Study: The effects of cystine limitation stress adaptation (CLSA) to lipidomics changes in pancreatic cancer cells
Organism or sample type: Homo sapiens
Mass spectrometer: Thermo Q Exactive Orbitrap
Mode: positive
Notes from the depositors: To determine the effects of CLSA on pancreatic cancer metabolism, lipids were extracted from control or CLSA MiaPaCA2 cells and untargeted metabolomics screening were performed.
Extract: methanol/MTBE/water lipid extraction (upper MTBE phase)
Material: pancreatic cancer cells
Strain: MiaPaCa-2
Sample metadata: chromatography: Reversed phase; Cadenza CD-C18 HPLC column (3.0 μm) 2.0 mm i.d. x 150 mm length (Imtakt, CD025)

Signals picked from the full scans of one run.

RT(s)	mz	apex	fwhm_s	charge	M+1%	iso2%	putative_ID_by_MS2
109	243.1830	1.7e7	11	2	27	-
109	485.3589	6.1e6	11	-	-	-
111	226.9516	7.4e7	11	-	-	-
111	153.1387	4.3e7	11	1	10	-
111	216.9228	3.0e7	11	-	-	-
111	158.9642	2.5e7	11	-	-	-
111	316.2119	1.9e7	11	1	15	-
111	202.1803	1.9e7	11	1	10	-
111	305.1571	1.2e7	9	-	-	-
111	204.1232	1.0e7	11	1	10	-
111	169.1337	9.1e6	11	-	-	-	C9H17N2O+
111	218.1864	7.6e6	11	-	-	-
111	388.2542	6.4e6	11	-	-	-	C16H34O9 [M+NH4]+
111	432.2808	5.8e6	11	-	-	-
111	344.2280	5.4e6	12	-	-	-
114	312.1529	2.7e7	12	-	-	-
114	261.1309	1.6e7	12	-	-	-
114	217.1047	1.3e7	12	-	-	-
114	300.2016	9.3e6	12	-	-	-
114	173.0785	8.3e6	9	-	-	-
114	230.1864	7.7e6	15	-	-	-	C11H24N3O2+
114	256.1755	7.6e6	12	-	-	-
114	188.1759	7.0e6	15	-	-	-
114	242.0999	5.8e6	12	-	-	-
118	273.1673	9.7e6	18	-	-	-
118	215.1257	5.7e6	18	-	-	-
124	432.2383	5.5e6	12	1	27	-
127	404.2069	1.9e7	12	1	26	-	C22H30NO6+
127	488.3010	1.4e7	12	1	28	8
127	239.1278	9.6e6	15	1	19	-	C13H19O4+
127	421.3174	6.2e6	15	-	-	-
130	393.2860	9.4e7	12	1	21	3
130	477.3801	8.7e7	12	1	28	5
130	257.1285	7.0e7	12	1	16	-	C15H17N2O2+
130	463.3643	3.7e7	12	1	32	5
130	376.2590	9.3e6	12	1	31	-	C21H34N3O3+
130	435.3331	8.4e6	12	1	25	-
130	449.3487	7.5e6	12	1	27	-
136	225.1961	7.8e6	13	-	-	-
143	404.2193	5.9e6	12	-	-	-
146	354.2848	2.4e7	14	1	20	2	C17H40NO6+
146	316.2482	7.9e6	18	1	19	-	C17H34NO4+
146	272.2219	5.8e6	14	1	10	-	C15H30NO3+
148	200.2373	7.7e6	14	-	-	-	C13H30N+
148	299.1754	6.0e6	12	1	26	-
151	209.1900	8.4e6	14	1	15	-	C14H25O+
151	244.2271	8.3e6	16	1	16	-
151	191.1795	6.3e6	14	-	-	-	C14H23+
153	304.2998	5.8e8	17	1	22	2	C21H38N+
157	360.1805	1.5e7	16	1	24	-	C20H26NO5+
159	444.2745	8.4e6	13	1	23	-
164	313.1433	1.9e7	13	1	22	-
164	414.2639	1.7e7	13	1	26	-	C25H36NO4+
164	372.2169	6.5e6	13	-	-	-
166	215.1642	8.3e6	13	-	-	-	C12H23O3+
166	400.2481	5.6e6	10	1	30	-	C24H34NO4+
169	708.4893	1.3e7	15	1	40	-
169	752.5155	7.8e6	18	1	59	13
172	620.4368	2.8e7	14	1	35	-	C32H62NO10+
172	664.4630	2.0e7	15	1	35	10	C34H66NO11+
172	500.3710	8.7e6	14	1	22	-
172	486.3554	5.6e6	10	-	-	-
174	576.4106	3.5e7	14	1	29	7
174	399.2505	2.0e7	14	-	-	-	C18H40O7P+
177	279.1590	6.1e8	14	1	18	2
177	380.2793	1.5e8	19	1	23	4
177	338.2324	5.8e7	19	1	21	4
177	366.2638	5.6e7	19	1	23	4
177	352.2481	4.7e7	19	1	20	-
177	574.3375	1.6e7	14	1	32	4
177	301.1408	1.4e7	14	1	20	-	C16H22NaO4+
177	209.0808	1.0e7	14	-	-	-
177	579.2929	5.8e6	14	1	38	-	C32H44NaO8+
179	149.0233	1.6e8	14	1	9	-
179	532.3845	3.6e7	16	1	33	7
179	205.0860	3.1e7	14	1	13	-	C12H13O3+
179	317.1148	8.0e6	14	1	27	-
181	324.2168	4.3e7	14	1	21	-
183	488.3582	4.5e7	17	1	29	6
185	444.3319	4.9e7	14	1	25	4
185	400.3057	2.9e7	12	1	24	3
187	356.2793	9.8e6	13	-	-	-	C20H38NO4+
193	398.3264	5.6e6	16	1	23	-	CAR 16:1, C23H43NO4 [M+H]+
198	526.2931	7.8e6	20	1	28	6	LPE 22:6, C27H44NO7P [M+H]+
201	332.3310	2.9e8	17	1	25	3
210	502.2928	1.4e7	21	1	28	7
263	400.3422	1.1e7	18	1	31	4	C23H46NO4+
268	654.3320	4.0e7	22	1	39	9
268	466.2928	6.4e6	18	1	28	-	C22H45NO7P+
268	696.3792	6.2e6	22	1	36	9
268	724.4102	5.9e6	22	1	41	-
271	738.4259	1.5e7	22	1	45	11
273	426.3577	8.7e6	19	1	25	-	C25H48NO4+
285	496.3399	2.2e7	17	1	32	5	LPC 16:0, C24H50NO7P [M+H]+
292	434.3393	5.6e6	22	1	24	-
295	522.3556	1.0e7	18	1	27	5	LPC 18:1, C26H52NO7P [M+H]+
300	454.2927	7.5e6	15	1	23	6	LPE 16:0, C21H44NO7P [M+H]+
349	482.3606	1.2e7	16	1	25	5	C24H53NO6P+
469	406.2533	2.0e7	22	1	32	9
545	508.3764	6.0e6	19	1	23	6
